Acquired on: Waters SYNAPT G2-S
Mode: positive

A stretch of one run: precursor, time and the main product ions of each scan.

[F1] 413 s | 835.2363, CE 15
[835.2327, 275]
[825.1608, 360]
[747.5341, 261]
[432.0930, 278]
[356.0709, 723]
[355.0704, 999]
[343.0132, 522]
[341.0201, 629]
[297.1059, 309]
[283.0463, 396]
[282.0526, 704]
[281.0524, 411]
[281.0454, 447]
[266.9975, 782]
[222.0921, 338]
[222.0860, 278]
[221.0855, 660]
[147.0666, 276]

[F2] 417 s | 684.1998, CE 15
[684.2017, 97]
[430.0939, 110]
[429.0856, 333]
[400.9796, 134]
[357.0694, 106]
[356.0671, 171]
[355.0698, 450]
[343.0187, 108]
[343.0117, 100]
[342.0117, 196]
[341.0164, 999]
[324.9860, 157]
[281.0484, 310]
[267.0001, 127]
[221.0848, 224]
[207.0325, 391]
[192.0449, 101]
[147.0661, 224]

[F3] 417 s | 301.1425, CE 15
[288.1742, 50]
[274.2533, 57]
[247.1024, 57]
[245.2031, 60]
[229.0909, 86]
[228.1160, 74]
[226.0445, 69]
[212.2379, 999]
[212.2324, 317]
[192.7744, 76]
[182.9586, 50]
[174.0252, 52]
[156.0094, 50]
[154.0627, 62]
[140.0350, 62]
[126.0265, 73]
[126.0225, 49]
[124.1668, 79]

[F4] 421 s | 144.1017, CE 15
[144.1024, 999]
[111.4287, 19]

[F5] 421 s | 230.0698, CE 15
[218.1521, 999]
[218.0804, 482]
[215.0296, 964]
[206.0181, 620]
[201.1072, 723]
[187.1117, 896]
[169.2039, 930]
[118.0640, 999]

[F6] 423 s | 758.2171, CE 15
[758.2256, 148]
[699.6348, 70]
[429.0824, 190]
[415.0378, 104]
[355.0755, 78]
[355.0690, 140]
[341.0157, 487]
[326.9605, 68]
[315.0174, 152]
[283.0519, 64]
[283.0436, 64]
[282.0497, 150]
[281.0490, 999]
[221.0860, 274]
[221.0820, 130]
[184.0718, 102]
[149.0454, 111]
[147.0651, 222]

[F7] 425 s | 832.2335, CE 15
[832.2356, 147]
[814.7368, 108]
[756.0166, 115]
[429.0891, 78]
[415.0327, 243]
[400.9847, 135]
[357.0724, 103]
[357.0052, 74]
[356.0713, 348]
[355.0711, 999]
[341.0184, 215]
[282.0500, 131]
[281.0506, 719]
[267.0063, 125]
[266.9934, 100]
[221.0813, 216]
[149.0626, 82]
[147.0658, 189]

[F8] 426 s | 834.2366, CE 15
[384.0557, 224]
[356.0764, 216]
[355.0703, 999]
[343.0150, 287]
[341.0157, 365]
[328.9599, 309]
[325.1618, 264]
[285.0417, 291]
[282.0518, 510]
[281.0510, 477]
[281.0455, 245]
[267.9977, 299]
[266.9983, 627]
[221.0867, 444]
[221.0809, 549]
[208.0704, 233]
[207.0315, 287]
[184.0732, 228]

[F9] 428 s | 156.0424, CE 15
[114.6651, 999]
[104.1061, 999]

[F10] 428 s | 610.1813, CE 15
[549.3395, 213]
[456.1964, 163]
[446.3168, 407]
[400.9811, 163]
[357.0623, 554]
[355.0754, 536]
[355.0677, 999]
[303.9074, 167]
[285.0102, 236]
[283.0527, 236]
[281.0512, 818]
[266.9978, 585]
[261.1276, 213]
[221.1869, 337]
[221.0857, 269]
[207.0293, 159]
[197.0787, 151]
[147.0653, 209]

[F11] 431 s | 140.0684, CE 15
[128.3059, 821]
[128.0320, 571]
[109.7133, 571]
[108.8116, 678]
[104.1061, 999]
[102.0536, 928]

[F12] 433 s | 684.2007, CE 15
[684.1954, 231]
[579.4750, 194]
[431.0823, 211]
[430.0856, 362]
[429.0843, 633]
[400.9919, 218]
[357.0679, 405]
[356.0637, 269]
[355.0765, 257]
[355.0674, 999]
[343.0167, 190]
[342.0160, 609]
[341.0153, 856]
[324.9838, 270]
[296.1019, 293]
[281.0538, 491]
[266.9979, 412]
[221.0835, 916]

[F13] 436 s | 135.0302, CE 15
[110.0351, 999]

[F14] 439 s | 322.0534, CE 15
[303.1574, 366]
[283.0434, 400]
[280.1860, 999]
[268.1724, 533]
[267.7199, 682]
[243.0240, 682]
[242.7786, 416]
[240.9846, 500]
[235.1834, 350]
[205.0938, 333]
[192.9781, 716]
[190.9822, 350]
[179.0891, 566]
[175.0051, 633]
[165.0079, 333]
[126.0261, 549]
[125.0279, 433]
[120.0412, 749]

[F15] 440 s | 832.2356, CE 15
[832.2372, 93]
[577.1201, 110]
[460.9470, 96]
[416.0367, 101]
[415.0367, 85]
[400.9859, 101]
[357.0629, 109]
[356.0708, 513]
[355.0697, 999]
[341.0180, 153]
[299.0617, 80]
[281.0509, 644]
[267.0001, 138]
[222.0829, 104]
[221.0873, 343]
[221.0812, 225]
[208.0319, 100]
[147.0643, 92]

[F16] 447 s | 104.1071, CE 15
[104.1078, 999]
[100.5687, 73]

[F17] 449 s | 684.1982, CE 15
[431.0870, 90]
[430.0848, 147]
[429.0901, 345]
[429.0806, 260]
[400.9808, 165]
[356.0670, 136]
[355.0714, 411]
[343.0168, 100]
[342.0174, 150]
[342.0083, 87]
[341.0190, 999]
[281.0523, 209]
[266.9970, 120]
[222.0829, 130]
[221.0850, 371]
[209.0136, 108]
[207.0362, 216]
[147.0642, 210]

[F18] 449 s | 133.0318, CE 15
[133.0333, 400]
[116.1224, 400]
[112.2923, 555]
[110.0338, 577]
[103.6597, 999]

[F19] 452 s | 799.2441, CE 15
[781.6880, 793]
[780.4420, 571]
[724.8533, 949]
[710.9476, 634]
[702.1733, 698]
[670.2581, 539]
[659.7364, 619]
[636.0319, 539]
[613.6704, 840]
[580.2375, 571]
[570.0593, 602]
[412.1856, 777]
[293.1918, 999]
[274.9919, 476]
[248.0999, 634]
[218.7524, 491]
[155.1005, 539]
[137.0494, 555]

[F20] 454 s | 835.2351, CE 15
[565.5140, 227]
[358.0612, 326]
[357.0662, 999]
[356.0715, 740]
[355.0668, 587]
[343.0110, 317]
[300.0655, 279]
[284.0557, 227]
[283.0487, 474]
[282.0515, 905]
[281.0512, 691]
[268.9982, 263]
[267.0002, 410]
[223.0798, 553]
[222.0836, 561]
[221.0865, 423]
[207.0323, 235]
[149.0678, 237]

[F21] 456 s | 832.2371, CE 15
[832.2392, 362]
[415.0338, 132]
[400.9896, 130]
[357.0723, 129]
[357.0627, 176]
[356.0706, 797]
[355.0684, 999]
[341.0166, 490]
[283.0486, 132]
[282.0508, 245]
[281.0517, 871]
[267.9971, 192]
[266.9987, 554]
[222.0831, 138]
[221.0842, 418]
[207.0352, 188]
[207.0302, 221]
[147.0655, 359]

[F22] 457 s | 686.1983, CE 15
[431.0915, 237]
[431.0803, 265]
[430.0838, 407]
[429.0894, 398]
[357.0668, 393]
[355.0676, 700]
[344.0153, 292]
[343.0129, 864]
[342.0168, 999]
[341.0187, 993]
[328.9811, 361]
[268.9962, 437]
[266.9996, 433]
[221.0819, 313]
[208.0282, 247]
[207.0316, 455]
[149.0449, 263]
[147.0653, 307]

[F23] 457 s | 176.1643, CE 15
[176.1618, 395]
[166.9676, 185]
[164.0365, 173]
[162.0890, 259]
[149.0197, 221]
[120.9826, 999]
[118.0877, 197]
[115.0535, 234]
[103.9555, 173]

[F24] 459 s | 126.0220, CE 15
[125.3213, 999]

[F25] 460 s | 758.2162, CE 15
[503.1035, 111]
[416.0380, 114]
[415.0382, 142]
[355.0699, 264]
[343.0149, 82]
[342.0248, 111]
[342.0154, 98]
[341.0164, 463]
[326.9642, 134]
[324.9854, 85]
[283.0464, 120]
[282.0503, 302]
[281.0500, 999]
[266.9992, 86]
[221.0834, 437]
[207.0318, 275]
[149.0443, 105]
[147.0650, 239]

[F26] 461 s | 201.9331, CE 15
[163.9714, 999]
[150.0567, 262]
[143.0427, 262]
[143.0171, 212]
[132.0469, 262]
[122.0210, 293]
[119.0741, 161]
[107.0626, 383]
[102.0156, 242]

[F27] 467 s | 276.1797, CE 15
[270.1531, 128]
[261.1586, 128]
[259.1507, 151]
[245.2848, 163]
[235.2410, 128]
[205.0809, 140]
[204.0705, 194]
[201.0504, 375]
[201.0461, 999]
[200.2331, 190]
[198.2534, 113]
[184.8229, 283]
[173.0538, 187]
[171.0339, 155]
[170.0313, 116]
[161.9294, 136]
[151.9946, 241]
[108.0699, 159]

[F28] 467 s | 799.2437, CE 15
[782.3716, 244]
[723.6553, 330]
[708.0732, 280]
[703.0761, 366]
[644.4549, 259]
[636.8870, 266]
[621.6970, 244]
[613.2603, 302]
[604.5238, 280]
[536.2754, 338]
[489.9158, 259]
[489.9079, 999]
[475.1064, 438]
[463.1954, 323]
[431.0189, 259]
[348.9332, 330]
[203.9312, 287]
[201.9277, 238]

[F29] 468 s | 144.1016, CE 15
[144.1011, 999]
[129.0664, 206]

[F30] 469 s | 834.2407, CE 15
[505.0938, 174]
[401.9804, 153]
[358.0639, 140]
[357.0649, 425]
[356.0777, 153]
[356.0661, 306]
[355.0686, 999]
[342.0212, 157]
[342.0105, 145]
[326.9620, 125]
[282.0492, 423]
[281.0492, 615]
[268.0010, 119]
[266.9975, 287]
[222.0867, 203]
[221.0849, 318]
[208.0315, 128]
[147.0675, 165]

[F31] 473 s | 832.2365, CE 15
[832.2439, 97]
[429.0855, 104]
[415.0382, 89]
[400.9814, 92]
[357.0654, 99]
[356.0657, 197]
[355.0687, 999]
[341.0181, 145]
[332.9589, 77]
[326.9665, 88]
[282.0485, 105]
[281.0505, 631]
[266.9985, 182]
[225.0422, 135]
[221.0857, 431]
[185.9602, 173]
[149.0468, 122]
[147.0639, 101]

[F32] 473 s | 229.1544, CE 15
[229.1526, 817]
[201.0667, 120]
[193.9741, 92]
[190.0123, 92]
[188.1152, 87]
[165.9990, 110]
[163.1016, 143]
[152.0647, 83]
[149.9867, 106]
[148.9933, 143]
[147.9925, 576]
[146.9758, 92]
[145.9779, 79]
[145.9728, 96]
[143.0904, 212]
[142.0849, 999]
[127.0300, 341]
[118.0663, 180]

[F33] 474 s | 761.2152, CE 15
[505.0998, 358]
[473.9223, 224]
[417.0395, 284]
[356.0748, 287]
[343.0212, 453]
[341.0161, 540]
[326.9671, 305]
[284.0481, 404]
[283.0467, 892]
[282.0512, 856]
[281.0549, 594]
[281.0483, 999]
[223.0864, 366]
[221.0878, 552]
[207.0306, 264]
[201.9355, 303]
[149.0475, 259]
[147.0647, 464]

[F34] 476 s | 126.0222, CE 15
[110.3519, 999]

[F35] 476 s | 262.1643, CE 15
[262.1638, 50]
[163.9708, 48]
[145.0511, 47]
[144.1039, 134]
[144.0981, 72]
[144.0485, 291]
[143.0191, 45]
[126.0410, 60]
[123.0700, 46]
[122.0713, 999]

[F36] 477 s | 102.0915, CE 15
[102.0913, 999]

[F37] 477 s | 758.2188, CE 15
[758.2192, 173]
[503.1010, 101]
[430.0885, 64]
[429.0807, 100]
[415.0343, 200]
[355.0691, 317]
[343.0170, 73]
[342.0176, 101]
[341.0153, 389]
[326.9641, 126]
[283.0514, 69]
[282.0505, 284]
[281.0508, 999]
[266.9974, 121]
[221.0870, 203]
[221.0815, 210]
[207.0338, 188]
[147.0654, 241]

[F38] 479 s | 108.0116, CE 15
[106.0979, 999]

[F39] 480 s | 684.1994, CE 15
[431.0842, 110]
[430.0877, 225]
[429.0882, 188]
[400.9809, 165]
[355.0695, 306]
[343.0137, 263]
[342.0183, 278]
[341.0175, 999]
[332.9545, 112]
[324.9891, 179]
[310.9679, 261]
[282.0512, 161]
[281.0511, 353]
[266.9981, 440]
[222.0861, 127]
[221.0843, 398]
[207.0320, 457]
[185.9591, 207]

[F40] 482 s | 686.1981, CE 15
[457.9599, 262]
[435.9828, 243]
[435.9673, 264]
[431.0957, 287]
[430.0866, 360]
[356.0725, 246]
[343.0234, 275]
[343.0134, 459]
[342.0164, 613]
[341.0174, 999]
[324.9884, 265]
[283.0474, 394]
[281.0529, 232]
[266.9956, 269]
[221.0855, 500]
[207.0323, 736]
[185.9593, 477]
[185.9544, 340]

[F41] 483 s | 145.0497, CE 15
[142.1299, 346]
[142.0336, 400]
[134.0387, 426]
[132.1349, 999]
[115.9147, 706]
[115.0230, 253]
[114.0183, 946]
[113.0280, 919]
[113.0170, 292]
[112.8901, 280]
[110.8700, 533]

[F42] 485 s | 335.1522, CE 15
[335.1537, 431]
[320.2684, 119]
[280.8322, 211]
[276.0758, 999]
[258.0686, 514]
[252.1092, 143]
[235.0547, 155]
[233.0449, 167]
[232.0556, 127]
[208.0443, 111]
[174.0216, 119]
[167.9614, 159]
[140.0163, 159]
[138.9561, 123]
[127.0322, 768]
[109.0430, 195]
[108.0447, 641]
[103.0536, 159]

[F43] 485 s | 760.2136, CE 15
[616.4148, 172]
[504.1115, 294]
[429.0862, 501]
[355.0668, 229]
[343.0200, 187]
[343.0103, 188]
[342.0204, 484]
[341.0138, 641]
[283.0489, 518]
[282.0493, 999]
[281.0485, 977]
[266.9981, 227]
[222.0863, 222]
[221.0827, 401]
[207.0348, 324]
[207.0271, 157]
[201.9361, 156]
[147.0660, 269]

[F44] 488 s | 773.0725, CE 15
[525.0469, 41]
[523.0486, 168]
[523.0371, 52]
[442.2723, 42]
[400.0287, 87]
[398.0333, 444]
[398.0153, 88]
[275.0155, 107]
[273.0179, 565]
[149.0050, 41]
[148.0040, 999]

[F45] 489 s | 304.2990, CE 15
[304.2970, 999]
[265.1762, 69]
[262.1801, 101]
[252.1196, 121]
[247.1025, 101]
[234.9464, 84]
[228.1391, 140]
[220.1102, 101]
[213.2417, 164]
[212.2370, 423]
[211.1492, 116]
[163.9663, 82]
[162.8239, 69]
[157.0774, 101]
[136.0753, 227]
[123.0500, 84]
[110.0947, 62]
[107.0681, 80]

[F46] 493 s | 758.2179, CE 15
[429.0813, 73]
[415.0403, 97]
[415.0317, 93]
[356.0685, 110]
[355.0724, 140]
[355.0650, 108]
[342.0148, 154]
[341.0165, 430]
[326.9685, 156]
[324.9865, 97]
[283.0473, 131]
[282.0521, 289]
[281.0515, 999]
[266.9968, 99]
[265.0186, 90]
[221.0846, 290]
[207.0322, 185]
[147.0662, 246]

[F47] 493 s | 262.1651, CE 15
[262.1656, 135]
[245.1675, 187]
[226.1292, 131]
[197.0881, 159]
[185.0871, 155]
[175.0331, 222]
[163.9700, 999]
[147.9945, 180]
[147.9881, 146]
[145.9781, 163]
[144.0478, 790]
[136.0732, 203]
[134.0952, 151]
[122.0703, 824]
[121.0933, 131]
[114.0388, 167]
[113.0287, 167]
[104.0495, 139]

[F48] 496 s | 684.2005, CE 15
[684.1982, 243]
[430.0883, 213]
[429.0896, 535]
[359.0276, 129]
[355.0697, 447]
[342.0204, 231]
[342.0113, 179]
[341.0178, 999]
[324.9839, 195]
[310.9636, 196]
[281.0561, 122]
[266.9993, 253]
[222.0871, 145]
[221.0854, 364]
[207.0319, 129]
[185.9590, 168]
[149.0470, 158]
[147.0665, 276]

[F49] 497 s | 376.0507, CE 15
[373.3359, 215]
[361.3286, 605]
[359.1895, 188]
[353.1518, 195]
[342.0155, 181]
[332.1497, 188]
[276.0768, 175]
[272.1801, 329]
[232.0148, 242]
[224.1399, 228]
[222.1248, 188]
[164.1025, 249]
[161.0443, 430]
[155.0839, 296]
[152.0684, 255]
[126.0266, 552]
[126.0228, 999]
[108.0134, 181]

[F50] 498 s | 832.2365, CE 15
[832.2383, 222]
[429.0860, 108]
[415.0368, 151]
[400.9844, 128]
[357.0662, 155]
[356.0696, 390]
[355.0688, 999]
[342.0189, 126]
[341.0159, 196]
[332.9550, 68]
[283.0517, 96]
[282.0511, 284]
[281.0504, 942]
[266.9988, 328]
[221.0842, 644]
[207.0320, 178]
[185.9592, 83]
[147.0654, 203]

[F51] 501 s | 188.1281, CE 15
[188.1315, 637]
[181.2343, 598]
[176.1065, 306]
[175.1247, 501]
[171.1363, 595]
[164.9899, 733]
[163.9839, 482]
[149.0465, 653]
[147.9881, 999]
[147.1065, 579]
[147.0347, 424]
[146.0992, 671]
[146.0949, 428]
[134.0181, 444]
[133.0132, 964]
[120.0645, 868]
[112.0387, 631]
[103.9571, 289]

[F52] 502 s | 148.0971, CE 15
[148.1007, 213]
[148.0944, 999]
[122.0571, 507]
[102.0910, 419]

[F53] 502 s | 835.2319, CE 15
[417.0316, 245]
[357.0761, 354]
[357.0654, 866]
[356.0716, 907]
[355.0712, 786]
[349.0676, 239]
[343.0092, 254]
[342.0185, 363]
[341.0177, 243]
[283.0519, 222]
[283.0456, 376]
[282.0493, 518]
[281.0519, 999]
[268.9960, 267]
[267.0016, 245]
[223.0818, 329]
[221.0814, 310]
[147.0648, 527]

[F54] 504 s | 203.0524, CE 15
[190.0690, 999]
[184.0453, 389]
[174.0634, 950]
[173.0659, 328]
[169.0470, 672]
[163.9691, 246]
[161.0574, 540]
[144.1040, 324]
[112.1125, 639]
[102.0093, 459]

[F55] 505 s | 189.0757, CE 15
[176.1107, 999]
[151.0490, 754]
[146.0976, 355]
[135.1076, 466]
[133.0880, 466]
[115.0006, 555]

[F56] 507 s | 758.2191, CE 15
[758.2217, 115]
[503.1072, 109]
[430.0873, 102]
[429.0867, 199]
[415.0342, 196]
[355.0679, 156]
[342.0180, 133]
[341.0176, 433]
[326.9641, 158]
[283.0464, 141]
[282.0561, 106]
[282.0497, 137]
[281.0508, 999]
[266.9974, 94]
[222.0854, 112]
[221.0837, 236]
[207.0323, 265]
[147.0658, 165]

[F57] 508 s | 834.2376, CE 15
[357.0744, 142]
[357.0659, 166]
[356.0707, 735]
[355.0693, 999]
[341.0221, 99]
[341.0135, 116]
[326.9724, 104]
[283.0500, 109]
[282.0519, 189]
[281.0483, 756]
[268.9990, 116]
[267.9962, 108]
[266.9991, 319]
[222.0884, 135]
[221.0831, 594]
[208.0332, 114]
[207.0288, 153]
[147.0667, 234]

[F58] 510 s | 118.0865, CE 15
[118.0866, 999]

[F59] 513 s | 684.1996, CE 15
[684.1985, 123]
[431.0876, 95]
[430.0830, 208]
[429.0876, 426]
[357.0647, 82]
[356.0703, 102]
[355.0682, 306]
[343.0156, 147]
[342.0251, 66]
[342.0145, 155]
[341.0167, 999]
[324.9879, 86]
[281.0502, 218]
[267.9968, 69]
[266.9996, 204]
[221.0839, 309]
[207.0326, 373]
[147.0652, 137]

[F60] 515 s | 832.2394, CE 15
[832.2318, 119]
[429.0882, 104]
[415.0392, 89]
[400.9847, 131]
[357.0705, 278]
[356.0705, 297]
[355.0691, 999]
[341.0154, 220]
[326.9638, 74]
[283.0498, 90]
[282.0527, 183]
[281.0582, 143]
[281.0490, 614]
[267.0010, 113]
[222.0834, 145]
[221.0838, 496]
[207.0314, 131]
[147.0644, 185]

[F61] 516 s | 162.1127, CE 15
[162.1112, 999]
[150.1699, 281]
[144.0457, 408]
[102.0912, 253]
[101.0076, 366]

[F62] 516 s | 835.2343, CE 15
[835.2309, 273]
[448.3282, 181]
[357.0663, 999]
[356.0671, 604]
[355.0726, 652]
[327.9669, 196]
[326.1835, 181]
[301.0655, 184]
[283.0424, 183]
[282.0525, 520]
[281.0496, 663]
[268.0041, 181]
[267.0001, 579]
[223.0831, 337]
[222.0827, 196]
[221.0842, 275]
[149.0451, 192]
[147.0657, 320]

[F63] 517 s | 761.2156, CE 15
[761.2047, 138]
[506.1113, 149]
[417.0351, 251]
[357.0680, 230]
[343.0161, 386]
[342.0171, 185]
[341.0204, 234]
[325.9877, 139]
[284.0477, 137]
[283.0496, 479]
[282.0514, 435]
[281.0509, 999]
[267.0014, 150]
[209.0306, 120]
[207.0330, 210]
[149.0473, 132]
[148.0697, 121]
[147.0648, 321]

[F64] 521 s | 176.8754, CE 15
[176.8731, 461]
[166.1688, 292]
[164.0409, 799]
[163.9973, 215]
[163.0931, 353]
[162.0899, 492]
[161.0596, 999]
[149.8425, 277]
[132.8846, 400]
[127.9877, 292]
[123.0683, 492]
[121.0906, 415]
[107.0501, 461]

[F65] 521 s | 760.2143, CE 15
[760.2084, 155]
[504.1071, 161]
[417.0348, 169]
[415.0304, 217]
[357.0617, 147]
[355.0668, 225]
[343.0125, 229]
[342.0163, 266]
[341.0168, 422]
[326.9654, 250]
[283.0490, 658]
[282.0506, 420]
[281.0547, 396]
[281.0478, 999]
[266.9947, 198]
[221.0839, 350]
[207.0318, 324]
[147.0651, 421]

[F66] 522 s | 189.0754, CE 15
[176.1041, 357]
[174.0973, 452]
[151.0287, 999]
[144.1389, 738]
[131.0734, 880]
[122.0968, 571]
[119.9590, 595]
[116.0012, 833]

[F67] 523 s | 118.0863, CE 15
[118.0846, 756]
[115.0849, 250]
[114.1325, 999]
[113.0556, 802]
[111.0058, 333]
[104.9954, 285]
[102.0920, 696]

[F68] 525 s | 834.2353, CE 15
[834.2275, 286]
[431.0857, 134]
[429.0838, 112]
[357.0662, 383]
[356.0791, 197]
[356.0677, 559]
[355.0698, 999]
[342.0158, 109]
[283.0487, 603]
[282.0471, 247]
[281.0479, 552]
[268.0011, 263]
[267.0002, 259]
[222.0844, 236]
[221.0840, 546]
[207.0318, 323]
[176.8796, 118]
[176.8732, 273]

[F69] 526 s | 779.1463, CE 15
[779.1465, 999]
[772.1263, 36]
[684.3280, 62]
[674.4207, 52]
[669.6649, 38]
[594.6082, 40]
[592.6104, 106]
[592.5967, 31]
[590.6154, 67]
[552.7385, 39]
[512.6572, 30]
[452.7055, 46]
[444.8297, 50]
[435.1064, 41]
[250.1519, 142]
[178.8743, 167]
[176.8757, 419]
[144.1602, 44]

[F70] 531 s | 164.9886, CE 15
[137.0759, 435]
[130.0672, 999]
[122.0595, 743]
[121.0835, 666]

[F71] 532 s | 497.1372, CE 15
[270.0479, 90]
[269.0539, 58]
[268.0511, 999]
[224.0611, 73]
[209.0391, 61]
[208.9768, 54]
[186.1053, 194]
[180.9840, 171]
[176.8756, 87]
[164.9878, 253]

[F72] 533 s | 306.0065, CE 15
[267.0229, 228]
[266.9984, 510]
[248.9873, 391]
[246.1173, 248]
[233.9709, 380]
[231.9742, 337]
[213.2400, 999]
[212.2360, 293]
[205.2486, 489]
[204.9465, 261]
[193.1687, 261]
[192.1039, 206]
[184.0894, 358]
[176.8784, 480]
[176.8731, 599]
[149.0977, 369]
[127.0329, 217]
[109.0308, 520]

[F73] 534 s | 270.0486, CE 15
[253.9393, 311]
[214.8829, 999]
[192.0943, 599]
[156.8379, 533]
[140.0158, 377]
[137.1071, 355]
[122.1033, 466]
[105.0704, 644]

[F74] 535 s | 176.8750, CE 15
[176.8749, 999]
[174.1836, 74]
[165.9586, 155]
[163.1912, 81]
[163.1600, 105]
[158.0720, 85]
[149.0241, 74]
[147.9626, 113]
[140.0712, 116]
[137.8247, 67]
[136.0218, 113]
[134.0721, 74]
[132.8886, 113]
[130.9647, 219]
[121.1517, 233]
[118.8633, 60]
[116.0734, 127]
[100.0813, 145]
